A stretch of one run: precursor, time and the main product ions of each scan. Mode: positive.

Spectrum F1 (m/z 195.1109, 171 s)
[79.008,10] / [81.024,21] / [91.010,33] / [93.027,14] / [95.042,12] / [105.005,13] / [105.029,28] / [107.044,11] / [109.062,11] / [111.007,9] / [119.048,44] / [121.062,36] / [123.043,18] / [131.049,12] / [137.061,100] / [138.066,12] / [149.099,12] / [178.049,9]

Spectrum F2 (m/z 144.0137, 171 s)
[80.004,4] / [111.982,35] / [112.990,100] / [113.994,8] / [114.987,4] / [126.001,29] / [144.014,30]

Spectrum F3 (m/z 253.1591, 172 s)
[81.024,31] / [97.022,36] / [105.029,51] / [107.045,50] / [109.061,76] / [111.041,35] / [119.048,100] / [121.027,33] / [121.064,96] / [123.044,96] / [133.065,75] / [137.061,83] / [147.084,33] / [151.043,34] / [159.086,40] / [178.049,35] / [179.053,30] / [207.056,57]

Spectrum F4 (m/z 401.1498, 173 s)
[91.011,9] / [105.030,11] / [107.046,15] / [109.026,8] / [109.061,9] / [111.041,10] / [115.037,10] / [119.011,100] / [119.047,9] / [120.014,10] / [121.064,9] / [123.042,15] / [123.079,9] / [133.066,10] / [137.061,16] / [147.083,10] / [151.080,9] / [174.986,17]

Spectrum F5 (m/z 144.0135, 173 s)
[98.985,4] / [111.982,33] / [112.990,100] / [113.994,6] / [126.000,28] / [144.014,24]

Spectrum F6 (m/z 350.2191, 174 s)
[105.030,43] / [109.061,100] / [121.064,56] / [123.042,93] / [133.029,57] / [133.066,68] / [135.045,49] / [137.061,59] / [139.043,41] / [145.069,43] / [149.063,73] / [155.038,42] / [157.068,40] / [161.030,39] / [161.065,43] / [175.082,49] / [233.166,48] / [293.157,51]

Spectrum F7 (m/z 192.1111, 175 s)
[91.011,47] / [109.025,18] / [119.012,100] / [120.015,8] / [192.111,9]

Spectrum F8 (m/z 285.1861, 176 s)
[81.025,16] / [91.010,17] / [93.026,24] / [95.043,30] / [105.028,24] / [107.045,30] / [109.061,25] / [119.011,100] / [119.048,19] / [121.063,37] / [123.043,46] / [123.079,29] / [137.061,27] / [149.100,27] / [151.042,25] / [169.059,28] / [240.210,46] / [285.187,63]

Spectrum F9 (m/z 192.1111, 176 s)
[91.011,54] / [92.015,4] / [109.025,18] / [118.026,4] / [119.012,100] / [120.016,9] / [192.112,10]

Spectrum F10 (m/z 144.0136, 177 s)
[111.982,32] / [112.990,100] / [113.993,8] / [126.000,26] / [128.026,5] / [144.014,27]

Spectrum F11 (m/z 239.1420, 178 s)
[91.011,22] / [104.993,19] / [105.029,33] / [107.045,35] / [109.061,29] / [111.040,18] / [115.015,39] / [119.047,30] / [121.064,40] / [123.043,100] / [133.066,20] / [135.081,35] / [137.061,22] / [145.067,21] / [163.082,22] / [193.074,19] / [202.052,45] / [203.061,63]

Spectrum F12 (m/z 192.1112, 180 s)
[91.011,57] / [92.016,4] / [105.028,8] / [107.010,8] / [109.024,20] / [119.012,100] / [119.047,4] / [120.015,9] / [121.026,5] / [133.029,7] / [135.045,8] / [147.047,16] / [161.065,11] / [163.080,5] / [175.082,18]

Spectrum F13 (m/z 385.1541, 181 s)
[91.011,8] / [93.026,9] / [105.029,100] / [106.034,7] / [109.025,4] / [109.062,7] / [113.020,5] / [115.037,5] / [119.011,83] / [120.015,5] / [121.027,24] / [121.063,5] / [123.043,14] / [123.080,5] / [137.061,6] / [149.063,4] / [155.074,5] / [169.057,4]

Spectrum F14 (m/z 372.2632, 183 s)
[89.015,33] / [107.009,19] / [121.027,53] / [124.075,21] / [133.029,50] / [133.050,55] / [135.045,44] / [147.047,22] / [149.063,39] / [161.065,32] / [165.060,20] / [175.083,60] / [219.114,21] / [253.122,14] / [267.141,73] / [271.128,32] / [281.157,100] / [282.162,16]

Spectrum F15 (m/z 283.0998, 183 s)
[91.010,35] / [93.026,15] / [105.030,11] / [107.009,35] / [107.045,11] / [109.024,10] / [109.061,25] / [119.012,100] / [119.048,15] / [121.028,12] / [121.064,14] / [123.043,12] / [133.029,28] / [133.066,11] / [135.045,14] / [137.061,27] / [149.063,18] / [229.078,41]

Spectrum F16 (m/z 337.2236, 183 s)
[89.016,36] / [105.029,27] / [107.009,67] / [107.046,19] / [119.047,24] / [121.028,41] / [123.043,46] / [133.029,100] / [133.050,24] / [133.065,22] / [135.045,24] / [145.068,21] / [147.048,41] / [147.083,25] / [149.063,90] / [161.065,93] / [175.083,78] / [281.157,38]

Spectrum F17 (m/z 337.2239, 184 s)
[105.029,34] / [107.009,60] / [107.045,37] / [109.061,34] / [119.048,36] / [121.027,58] / [121.064,39] / [123.043,98] / [133.030,100] / [133.064,34] / [135.045,50] / [137.061,43] / [145.067,27] / [147.048,36] / [149.063,58] / [159.086,27] / [161.065,79] / [175.083,65]

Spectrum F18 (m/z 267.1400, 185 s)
[91.010,48] / [93.026,100] / [95.043,31] / [105.029,38] / [109.061,43] / [119.012,60] / [119.047,23] / [121.027,82] / [121.064,35] / [123.043,41] / [123.080,29] / [133.066,29] / [135.045,40] / [137.061,41] / [145.068,24] / [147.083,26] / [173.099,26] / [265.161,23]

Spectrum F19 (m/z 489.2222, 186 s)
[83.004,4] / [105.029,100] / [106.032,11] / [111.004,5] / [119.011,31] / [121.026,9] / [123.042,7] / [137.062,4] / [198.124,6] / [199.126,6] / [249.093,10] / [487.315,6]

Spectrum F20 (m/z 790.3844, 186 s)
[105.029,100] / [106.031,13] / [119.012,28] / [121.028,50] / [122.032,18] / [129.017,15] / [147.032,14] / [155.039,22] / [267.105,49] / [387.053,11] / [387.171,99] / [388.169,16] / [389.219,17] / [391.198,18] / [391.233,19] / [407.233,16] / [409.154,41] / [425.150,40]

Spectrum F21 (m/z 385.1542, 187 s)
[91.011,10] / [93.026,6] / [95.043,5] / [98.942,18] / [105.029,42] / [109.024,7] / [109.061,7] / [111.041,5] / [119.011,100] / [120.015,10] / [121.026,8] / [121.063,8] / [123.043,21] / [123.080,6] / [133.065,5] / [137.061,6] / [169.056,5] / [325.260,6]

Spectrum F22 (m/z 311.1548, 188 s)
[105.029,9] / [109.061,9] / [111.005,10] / [119.011,50] / [119.048,8] / [121.063,13] / [123.043,21] / [131.049,21] / [137.061,9] / [142.044,15] / [153.022,22] / [157.069,15] / [163.080,7] / [181.093,8] / [191.080,16] / [209.092,100] / [210.097,11] / [237.090,17]

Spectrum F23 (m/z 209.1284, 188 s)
[95.042,5] / [105.030,5] / [109.024,4] / [123.043,3] / [137.025,5] / [139.041,8] / [151.042,7] / [151.078,4] / [152.029,9] / [153.058,5] / [155.074,8] / [179.078,77] / [180.083,6] / [192.021,3] / [193.096,26] / [194.103,77] / [195.106,10] / [209.129,100]

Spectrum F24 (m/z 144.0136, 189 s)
[111.982,48] / [112.990,100] / [113.994,7] / [114.988,5] / [115.016,5] / [126.000,30] / [144.014,33]

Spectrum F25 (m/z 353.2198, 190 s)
[89.016,24] / [109.061,19] / [119.011,21] / [121.026,38] / [121.064,26] / [123.043,35] / [133.050,24] / [135.045,80] / [145.067,21] / [147.047,33] / [149.063,47] / [161.065,43] / [165.060,27] / [173.067,34] / [191.080,100] / [209.093,23] / [235.111,25] / [267.140,38]

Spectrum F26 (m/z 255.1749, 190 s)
[91.010,26] / [93.027,27] / [95.043,53] / [98.942,26] / [105.028,39] / [107.044,57] / [109.061,77] / [111.041,27] / [119.047,54] / [121.064,100] / [123.043,87] / [123.079,28] / [133.065,32] / [135.083,46] / [137.060,87] / [151.079,41] / [159.085,25] / [161.101,56]

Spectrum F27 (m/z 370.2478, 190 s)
[95.042,9] / [109.062,12] / [119.011,33] / [121.063,13] / [123.043,27] / [133.050,8] / [135.045,15] / [147.047,8] / [149.063,13] / [161.065,12] / [173.067,11] / [174.986,47] / [191.080,37] / [231.056,9] / [235.111,12] / [267.140,19] / [268.245,100] / [269.248,18]

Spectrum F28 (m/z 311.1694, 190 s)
[83.038,12] / [95.042,22] / [97.023,19] / [99.040,12] / [107.045,26] / [109.062,40] / [111.041,19] / [119.047,24] / [121.063,50] / [123.043,100] / [123.079,27] / [124.046,12] / [125.060,19] / [135.045,16] / [137.061,35] / [139.041,13] / [147.084,15] / [149.099,20]

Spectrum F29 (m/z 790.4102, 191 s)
[331.117,43] / [332.120,7] / [387.183,100] / [388.187,21] / [409.167,10]

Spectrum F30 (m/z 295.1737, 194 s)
[105.028,30] / [107.046,32] / [109.061,30] / [119.047,66] / [121.064,36] / [123.007,53] / [123.043,71] / [123.079,29] / [133.065,100] / [137.025,74] / [137.061,42] / [147.083,63] / [151.079,51] / [153.023,30] / [165.024,49] / [175.083,52] / [179.078,46] / [193.096,74]

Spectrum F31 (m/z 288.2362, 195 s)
[88.031,46] / [91.012,15] / [106.046,100] / [107.046,22] / [109.061,20] / [119.049,16] / [121.064,16] / [135.081,10] / [157.069,21] / [175.085,14] / [185.067,14] / [225.105,15] / [227.178,51] / [228.179,10] / [242.051,11] / [243.154,13] / [255.155,72] / [270.223,13]

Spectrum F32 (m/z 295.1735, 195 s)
[81.023,18] / [95.042,25] / [105.029,33] / [107.045,42] / [109.062,36] / [119.047,30] / [121.064,45] / [123.043,100] / [123.080,33] / [125.059,18] / [133.065,31] / [135.046,22] / [135.083,17] / [137.061,30] / [147.082,19] / [151.078,34] / [161.102,17] / [163.080,23]

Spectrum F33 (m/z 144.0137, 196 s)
[111.982,42] / [112.990,100] / [114.986,5] / [126.000,21] / [144.014,31]

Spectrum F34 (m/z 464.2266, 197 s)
[94.983,5] / [147.084,7] / [161.042,4] / [165.001,60] / [241.041,18] / [297.109,25] / [298.111,4] / [353.176,71] / [354.178,17] / [391.134,29] / [392.138,6] / [447.200,100] / [448.204,28] / [449.205,5]

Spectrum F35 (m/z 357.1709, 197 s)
[104.993,44] / [107.045,25] / [109.061,42] / [121.063,25] / [123.043,28] / [123.080,37] / [135.081,28] / [149.063,27] / [174.987,83] / [193.075,77] / [195.110,29] / [213.045,27] / [215.059,23] / [221.074,32] / [245.036,100] / [269.111,42] / [301.103,71] / [305.118,29]

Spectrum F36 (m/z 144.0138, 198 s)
[111.982,28] / [112.990,100] / [113.995,11] / [126.000,24] / [144.014,29]

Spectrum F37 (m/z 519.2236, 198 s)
[83.004,15] / [147.083,9] / [151.019,45] / [174.986,5] / [180.998,89] / [199.011,8] / [203.058,18] / [227.024,19] / [233.072,15] / [283.092,26] / [313.105,50] / [314.109,8] / [315.120,5] / [369.171,100] / [370.175,24] / [463.159,51] / [464.163,14] / [519.224,98]

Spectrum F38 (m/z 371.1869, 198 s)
[121.063,5] / [123.043,6] / [174.986,100] / [175.990,6] / [192.999,9] / [231.056,11] / [259.053,13] / [315.121,35] / [316.124,6]

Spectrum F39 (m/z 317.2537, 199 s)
[69.021,15] / [79.008,5] / [81.024,39] / [95.043,14] / [99.039,11] / [109.061,100] / [110.065,8] / [111.077,4] / [127.075,26] / [137.098,17] / [145.089,22] / [155.111,7] / [225.019,6]

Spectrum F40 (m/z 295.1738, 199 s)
[84.984,20] / [93.027,20] / [95.043,27] / [107.045,32] / [109.062,28] / [119.012,35] / [119.048,43] / [121.064,45] / [123.043,57] / [133.066,100] / [137.061,26] / [145.068,21] / [147.084,73] / [161.065,31] / [175.083,22] / [193.095,55] / [209.092,29] / [283.012,23]

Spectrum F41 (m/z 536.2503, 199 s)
[119.011,47] / [123.044,15] / [147.047,37] / [180.998,73] / [227.023,12] / [283.034,11] / [283.094,11] / [313.105,20] / [355.024,15] / [369.173,69] / [370.176,15] / [411.089,56] / [463.162,15] / [467.154,14] / [519.224,52] / [520.227,16] / [533.362,100] / [534.366,48]

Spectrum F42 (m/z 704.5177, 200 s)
[89.015,50] / [131.034,6] / [133.050,100] / [134.054,8] / [175.068,6] / [177.084,43] / [195.097,7] / [221.115,10] / [237.110,9] / [239.127,18] / [283.157,13] / [327.187,9] / [331.119,5] / [335.154,6] / [339.236,6] / [347.206,5] / [387.183,9] / [704.516,7]

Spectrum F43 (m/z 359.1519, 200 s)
[91.011,15] / [104.993,27] / [105.029,100] / [174.985,19] / [191.058,18] / [193.074,16] / [204.069,21] / [217.078,44] / [218.048,28] / [219.056,28] / [219.094,23] / [232.066,20] / [245.075,59] / [280.106,17] / [281.114,21] / [295.132,17] / [323.128,32] / [357.251,23]

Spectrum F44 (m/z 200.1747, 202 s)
[71.997,2] / [74.011,4] / [88.032,19] / [95.005,1] / [95.042,2] / [96.042,3] / [97.022,2] / [100.036,1] / [102.050,22] / [116.069,10] / [128.025,2] / [130.086,7] / [143.053,2] / [144.103,3] / [157.070,1] / [158.124,2] / [182.161,1] / [200.175,100]

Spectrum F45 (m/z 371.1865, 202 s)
[147.083,4] / [174.986,100] / [175.990,7] / [192.999,9] / [231.055,14] / [259.053,17] / [315.121,54] / [316.124,8] / [324.312,11]

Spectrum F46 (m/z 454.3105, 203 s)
[100.034,7] / [109.061,5] / [123.043,9] / [123.079,10] / [138.092,5] / [142.089,100] / [143.092,9] / [151.115,5] / [156.106,21] / [174.120,4] / [195.111,33] / [281.156,9] / [314.181,17] / [354.215,37] / [355.219,8] / [454.310,25]

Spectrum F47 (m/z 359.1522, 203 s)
[105.029,100] / [106.033,10] / [191.058,14] / [203.059,10] / [204.067,15] / [217.077,31] / [218.049,26] / [219.055,23] / [219.092,13] / [232.064,20] / [245.075,71] / [246.079,15] / [281.114,17] / [295.132,14] / [305.116,17] / [323.129,32] / [324.133,10] / [357.249,13]

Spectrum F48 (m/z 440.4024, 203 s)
[95.043,26] / [97.022,27] / [107.044,33] / [109.061,60] / [123.043,93] / [123.079,67] / [137.062,41] / [137.097,28] / [142.088,26] / [144.012,27] / [147.085,32] / [153.057,26] / [163.079,30] / [195.111,28] / [283.245,72] / [315.120,61] / [340.308,100] / [440.405,34]

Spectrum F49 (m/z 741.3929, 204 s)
[174.986,7] / [231.056,6] / [259.053,5] / [315.121,100] / [316.124,15] / [339.237,5] / [371.188,68] / [371.230,46] / [372.190,11] / [372.232,8] / [373.225,5] / [375.239,5] / [393.171,4] / [738.502,5]

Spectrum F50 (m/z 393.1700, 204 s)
[95.043,9] / [104.993,13] / [107.045,7] / [109.061,15] / [119.047,10] / [121.063,17] / [123.043,47] / [123.080,8] / [133.029,23] / [133.065,10] / [137.061,9] / [145.067,7] / [149.064,7] / [155.038,9] / [159.085,7] / [253.108,7] / [391.235,19] / [393.171,100]

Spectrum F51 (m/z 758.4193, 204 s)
[123.042,14] / [315.119,42] / [316.124,15] / [325.221,18] / [349.083,17] / [357.249,35] / [371.188,100] / [375.242,13] / [387.180,24] / [387.241,18] / [389.222,15] / [391.234,15] / [393.174,21] / [433.150,19] / [489.212,49] / [490.218,17] / [755.464,14] / [756.460,18]

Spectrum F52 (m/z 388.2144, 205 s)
[105.029,9] / [109.062,9] / [111.041,7] / [119.011,36] / [121.063,10] / [123.042,10] / [123.077,8] / [133.066,13] / [147.083,6] / [174.986,100] / [175.991,7] / [193.000,9] / [231.054,19] / [275.050,14] / [315.122,47] / [316.125,11] / [324.313,7] / [331.117,32]

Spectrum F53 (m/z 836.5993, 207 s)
[89.016,65] / [117.053,16] / [131.034,14] / [133.050,100] / [141.130,11] / [175.068,11] / [177.083,41] / [185.163,17] / [221.117,17] / [229.195,18] / [233.167,13] / [273.223,13] / [277.196,13] / [523.278,29] / [753.502,32] / [819.563,11] / [820.582,10] / [836.601,35]

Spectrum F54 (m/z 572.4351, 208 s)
[85.056,12] / [89.016,80] / [117.052,9] / [123.043,6] / [133.050,100] / [134.055,8] / [141.129,16] / [177.083,43] / [185.162,14] / [221.115,9] / [229.193,17] / [233.166,8] / [273.225,6] / [277.199,12] / [415.243,8] / [528.193,6] / [555.408,13] / [572.435,6]

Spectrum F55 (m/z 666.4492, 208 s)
[89.016,40] / [121.027,18] / [133.050,88] / [147.046,17] / [165.060,26] / [177.083,39] / [209.094,12] / [233.168,73] / [234.171,13] / [259.186,11] / [277.198,100] / [278.201,22] / [321.228,15] / [535.307,11] / [647.439,26] / [648.442,13] / [664.465,36] / [666.451,30]

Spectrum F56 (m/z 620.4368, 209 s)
[89.016,44] / [121.027,29] / [133.050,78] / [147.047,20] / [149.063,10] / [165.060,32] / [177.083,36] / [209.092,12] / [233.168,89] / [234.172,14] / [277.198,100] / [278.202,20] / [321.228,11] / [477.983,12] / [540.002,32] / [558.014,12] / [603.410,21] / [620.438,19]

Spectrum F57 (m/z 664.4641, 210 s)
[89.015,34] / [121.028,26] / [123.043,10] / [133.050,85] / [147.046,14] / [149.063,16] / [165.060,36] / [177.083,40] / [191.082,11] / [209.093,10] / [233.168,81] / [234.171,12] / [277.198,100] / [278.202,20] / [313.220,10] / [321.228,17] / [647.442,19] / [664.469,31]

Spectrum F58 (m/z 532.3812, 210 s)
[89.016,45] / [121.027,56] / [133.050,77] / [147.047,32] / [149.063,8] / [163.081,7] / [165.060,56] / [166.063,7] / [177.084,25] / [209.092,21] / [233.168,100] / [234.171,22] / [277.198,91] / [278.202,19] / [321.228,8] / [403.223,24] / [515.354,17] / [532.383,6]

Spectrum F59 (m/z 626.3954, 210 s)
[89.016,2] / [95.006,3] / [123.042,6] / [123.077,3] / [139.041,3] / [165.060,3] / [181.095,3] / [185.106,3] / [361.224,10] / [362.228,3] / [478.987,4] / [541.009,6] / [559.015,2] / [623.031,57] / [623.419,4] / [624.033,17] / [624.390,3] / [626.395,100]

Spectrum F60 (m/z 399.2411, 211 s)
[83.041,11] / [89.016,13] / [93.027,9] / [98.942,68] / [101.055,30] / [119.011,10] / [121.027,80] / [124.963,27] / [133.051,13] / [142.976,45] / [147.047,9] / [165.060,32] / [199.047,100] / [200.051,10] / [233.168,16] / [271.137,22] / [299.146,21] / [397.281,9]

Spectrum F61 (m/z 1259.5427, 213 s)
[155.038,12] / [156.042,3] / [241.084,5] / [453.166,4] / [539.204,3] / [622.030,3] / [639.265,5] / [643.259,3] / [725.304,5] / [729.302,4] / [811.344,5] / [812.342,3] / [815.332,3] / [897.378,3] / [898.376,3] / [901.381,3] / [983.417,3] / [1259.543,100]

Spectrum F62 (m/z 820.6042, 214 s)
[89.016,31] / [115.036,31] / [129.055,30] / [133.050,55] / [177.082,19] / [379.233,15] / [383.194,57] / [387.186,25] / [459.297,29] / [461.183,22] / [461.282,30] / [462.327,16] / [517.245,100] / [518.245,32] / [720.528,16] / [737.507,15] / [817.519,29] / [820.600,17]

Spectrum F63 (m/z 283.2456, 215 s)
[69.022,11] / [79.008,14] / [81.024,19] / [83.040,23] / [93.027,26] / [95.043,25] / [97.022,17] / [97.059,13] / [107.045,28] / [109.061,15] / [121.063,25] / [125.059,10] / [126.000,100] / [135.081,27] / [139.077,10] / [142.088,8] / [149.100,21] / [163.116,11]

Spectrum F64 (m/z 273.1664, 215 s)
[129.033,5] / [157.070,14] / [185.068,11] / [197.107,8] / [198.113,5] / [211.086,13] / [212.132,13] / [225.104,24] / [226.111,21] / [227.158,11] / [240.129,31] / [241.134,6] / [255.154,100] / [256.157,16] / [273.166,17]

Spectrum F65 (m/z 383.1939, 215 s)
[81.024,36] / [95.042,46] / [107.046,34] / [109.061,100] / [119.047,32] / [121.062,38] / [123.043,29] / [123.079,48] / [125.059,28] / [133.065,22] / [135.082,45] / [149.099,33] / [151.115,28] / [174.990,23] / [179.078,26] / [195.111,23] / [214.226,29] / [383.194,52]

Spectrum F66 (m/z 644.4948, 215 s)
[85.056,8] / [89.016,44] / [117.053,12] / [123.043,12] / [131.033,7] / [133.050,100] / [134.054,7] / [177.084,40] / [185.161,8] / [221.117,9] / [273.224,9] / [346.201,8] / [347.242,7] / [459.275,20] / [555.411,12] / [641.410,19] / [642.410,10] / [644.491,9]

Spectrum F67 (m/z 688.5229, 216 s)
[86.999,20] / [89.016,27] / [123.042,25] / [133.050,77] / [151.079,16] / [177.086,17] / [181.092,15] / [184.045,37] / [195.111,20] / [327.237,72] / [328.239,18] / [331.115,31] / [341.252,53] / [387.186,25] / [391.274,46] / [685.442,100] / [686.442,25] / [688.525,16]

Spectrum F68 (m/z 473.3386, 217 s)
[95.042,1] / [107.044,1] / [109.060,2] / [119.046,1] / [121.063,3] / [123.043,3] / [123.079,2] / [133.066,1] / [145.067,1] / [147.047,1] / [277.124,1] / [331.114,1] / [415.267,1] / [417.266,1] / [470.322,1] / [471.313,4] / [471.359,5] / [473.338,100]

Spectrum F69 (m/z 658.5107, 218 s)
[86.999,41] / [89.015,50] / [99.002,20] / [123.043,27] / [123.079,25] / [133.050,100] / [139.075,23] / [153.057,21] / [177.082,43] / [195.111,25] / [299.241,22] / [321.224,30] / [323.132,20] / [346.202,24] / [359.242,51] / [361.232,25] / [655.382,74] / [656.383,41]

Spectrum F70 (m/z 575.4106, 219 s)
[87.000,2] / [91.012,2] / [101.018,2] / [109.062,3] / [119.048,2] / [121.064,2] / [123.043,5] / [137.098,2] / [147.085,2] / [201.068,4] / [209.095,2] / [277.201,2] / [489.330,2] / [517.346,2] / [543.256,2] / [572.366,2] / [573.384,13] / [575.410,100]

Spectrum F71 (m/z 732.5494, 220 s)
[85.056,11] / [86.999,10] / [89.016,75] / [117.053,14] / [131.033,7] / [133.050,100] / [134.054,7] / [169.165,16] / [177.083,54] / [213.196,10] / [221.115,11] / [257.227,18] / [301.260,9] / [309.178,6] / [386.199,6] / [715.523,17] / [716.525,8] / [732.550,33]

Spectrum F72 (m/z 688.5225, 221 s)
[85.056,10] / [89.016,65] / [99.075,7] / [113.094,6] / [117.053,9] / [133.050,100] / [134.054,7] / [169.165,17] / [175.067,6] / [177.083,53] / [213.197,14] / [221.114,11] / [257.228,18] / [301.259,10] / [503.303,6] / [671.497,17] / [672.501,5] / [688.522,22]

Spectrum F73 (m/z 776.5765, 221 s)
[89.016,82] / [117.053,30] / [123.043,13] / [131.033,18] / [133.049,100] / [169.168,22] / [177.081,46] / [213.200,13] / [221.117,18] / [251.147,12] / [344.302,14] / [355.228,13] / [369.252,38] / [475.298,17] / [479.303,12] / [693.476,36] / [773.465,39] / [774.503,20]

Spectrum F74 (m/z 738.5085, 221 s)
[161.102,2] / [165.060,2] / [167.076,2] / [175.084,2] / [321.223,3] / [341.259,2] / [355.234,3] / [369.253,4] / [391.240,2] / [399.266,5] / [650.454,2] / [651.456,2] / [705.615,3] / [735.478,5] / [736.481,2] / [736.525,3] / [736.602,3] / [738.509,100]

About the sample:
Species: Pseudo-nitzschia multistriata
Mass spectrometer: impact HD
Preparation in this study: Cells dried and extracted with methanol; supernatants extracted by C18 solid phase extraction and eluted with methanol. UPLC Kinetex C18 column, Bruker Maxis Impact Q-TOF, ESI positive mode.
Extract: methanol; C18 solid phase extraction
Material: culture supernatant (exometabolome)
Project: Pseudo-nitzschia multistriata
Tags: Pseudo-nitzschia, Natural Products, Endometabolome, Exometabolome
